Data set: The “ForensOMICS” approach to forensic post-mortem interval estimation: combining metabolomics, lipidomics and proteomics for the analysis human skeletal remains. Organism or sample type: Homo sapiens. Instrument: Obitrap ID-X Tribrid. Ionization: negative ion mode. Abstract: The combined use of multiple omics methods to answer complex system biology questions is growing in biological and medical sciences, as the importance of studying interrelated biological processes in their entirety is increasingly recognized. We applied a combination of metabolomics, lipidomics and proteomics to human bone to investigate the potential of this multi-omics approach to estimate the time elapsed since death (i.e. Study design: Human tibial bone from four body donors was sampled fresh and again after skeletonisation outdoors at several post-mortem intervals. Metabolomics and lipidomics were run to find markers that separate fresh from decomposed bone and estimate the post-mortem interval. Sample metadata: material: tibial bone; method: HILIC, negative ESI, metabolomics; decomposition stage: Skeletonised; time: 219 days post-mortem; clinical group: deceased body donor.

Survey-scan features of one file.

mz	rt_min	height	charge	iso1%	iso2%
716.498	3.81	3.3e4	-	-	-
550.482	3.81	3.2e4	-	-	-
791.512	3.82	8.7e4	1	55	-
809.471	3.82	7.6e4	1	57	-
1055.716	3.82	5.1e4	-	-	-
1168.705	3.82	4.0e4	-	-	-
687.465	3.83	1.4e5	1	28	-
451.339	3.83	1.2e5	1	34	-
505.330	3.83	9.1e4	1	38	-
380.294	3.83	8.5e4	1	36	-
1100.718	3.83	6.3e4	1	65	-
839.505	3.83	4.4e4	-	-	-
631.222	3.83	3.5e4	-	-	-
459.325	3.83	3.0e4	-	-	-
1090.689	3.84	1.4e5	1	65	46
557.503	3.84	1.1e5	1	34	-
1117.708	3.84	5.3e4	1	64	-
684.338	3.84	4.7e4	1	40	-
423.325	3.84	4.4e4	-	-	-
488.321	3.84	3.7e4	-	-	-
688.389	3.84	3.5e4	-	-	-
684.422	3.84	3.2e4	-	-	-
727.387	3.84	3.0e4	-	-	-
605.334	3.84	2.8e4	-	-	-
632.454	3.85	1.2e5	1	41	-
822.436	3.85	8.7e4	-	-	-
1054.713	3.85	7.9e4	-	-	-
703.450	3.85	3.1e4	-	-	-
712.316	3.86	7.1e4	1	27	-
890.423	3.86	5.0e4	-	-	-
957.685	3.86	4.4e4	1	82	-
487.199	3.86	3.6e4	-	-	-
410.370	3.86	3.3e4	-	-	-
716.442	3.86	2.8e4	-	-	-
554.359	3.87	1.1e5	1	33	-
644.328	3.87	9.8e4	-	-	-
738.425	3.87	4.6e4	1	43	-
848.289	3.87	3.5e4	-	-	-
809.433	3.87	3.4e4	-	-	-
775.486	3.87	3.3e4	-	-	-
